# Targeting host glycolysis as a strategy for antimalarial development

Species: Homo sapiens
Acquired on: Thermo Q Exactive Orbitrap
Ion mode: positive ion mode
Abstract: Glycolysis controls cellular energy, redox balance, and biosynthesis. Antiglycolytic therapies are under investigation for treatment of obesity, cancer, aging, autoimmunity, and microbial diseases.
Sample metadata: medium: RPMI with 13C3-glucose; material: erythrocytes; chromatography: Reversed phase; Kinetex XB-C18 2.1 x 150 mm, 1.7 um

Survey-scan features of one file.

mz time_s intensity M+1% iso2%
284.137 66 1.3e5 - -
734.811 66 1.3e5 - -
199.048 66 1.1e5 - -
229.084 66 9.9e4 - -
676.874 66 2.3e5 - -
246.182 66 1.7e5 - -
357.002 67 3.0e5 - -
456.938 67 2.9e5 - -
704.875 67 2.8e5 - -
484.939 67 2.8e5 - -
524.925 67 2.6e5 - -
153.100 67 2.5e5 - -
508.952 67 2.4e5 - -
566.902 67 2.3e5 - -
718.851 67 2.2e5 - -
592.913 67 2.2e5 - -
189.053 67 2.1e5 - -
442.961 67 2.0e5 - -
458.935 67 2.0e5 - -
99.092 67 1.8e5 - -
483.076 67 1.6e5 - -
636.887 67 1.5e5 - -
309.204 67 1.2e5 - -
152.047 67 9.6e4 - -
374.974 68 2.5e5 - -
388.950 68 2.4e5 - -
429.240 68 1.6e5 - -
237.146 68 2.9e5 - -
220.106 68 2.8e5 - -
215.126 68 1.4e5 - -
297.021 69 2.9e5 - -
85.066 71 2.8e5 - -
115.051 71 2.7e5 - -
328.080 71 2.7e5 - -
235.206 71 2.6e5 - -
331.090 71 3.2e5 - -
87.045 71 3.1e5 - -
496.178 71 3.0e5 - -
95.086 71 2.9e5 - -
121.029 71 2.8e5 - -
155.107 71 2.6e5 - -
200.085 71 2.6e5 - -
169.122 71 2.4e5 - -
100.511 71 2.3e5 - -
239.553 71 2.1e5 - -
329.991 71 2.0e5 - -
141.091 71 2.0e5 - -
161.096 71 1.9e5 - -
223.064 71 1.8e5 - -
171.993 71 1.5e5 - -
153.128 72 2.8e5 - -
111.021 72 2.5e5 - -
126.055 72 2.5e5 - -
173.092 72 2.3e5 - -
135.946 72 2.2e5 - -
145.134 72 2.2e5 - -
124.040 72 2.2e5 - -
224.129 72 2.2e5 - -
105.034 72 2.2e5 - -
97.040 72 2.0e5 - -
99.056 72 1.8e5 - -
121.102 72 1.6e5 - -
168.962 84 2.7e5 - -
252.924 85 1.4e5 - -
65.002 86 3.0e5 - -
842.055 86 1.6e5 - -
252.108 86 1.8e5 - -
237.960 86 1.6e5 - -
271.967 88 2.6e5 - -
170.956 88 2.0e5 - -
247.963 88 2.3e5 - -
186.928 88 9.7e4 - -
219.010 89 1.2e5 - -
191.049 90 1.7e5 - -
798.001 90 1.7e5 - -
217.106 90 1.3e5 - -
213.959 90 2.5e5 - -
302.960 90 1.2e5 - -
78.993 92 2.4e5 - -
137.046 92 1.9e5 - -
69.071 92 1.4e5 - -
79.050 93 2.9e5 - -
722.195 93 1.9e5 - -
226.947 93 9.6e4 - -
180.984 93 3.1e5 - -
79.111 93 2.2e5 - -
122.060 93 2.0e5 - -
200.173 93 8.5e4 - -
211.944 94 7.2e4 - -
236.975 95 2.2e5 - -
215.912 95 9.1e4 - -
158.042 95 7.8e4 - -
215.126 95 5.6e4 - -
127.514 95 2.9e5 - -
210.116 95 1.7e5 - -
349.054 95 7.6e4 - -
189.123 95 6.4e4 - -
301.141 96 1.4e5 - -
239.162 96 7.4e4 - -
152.074 96 2.2e5 - -
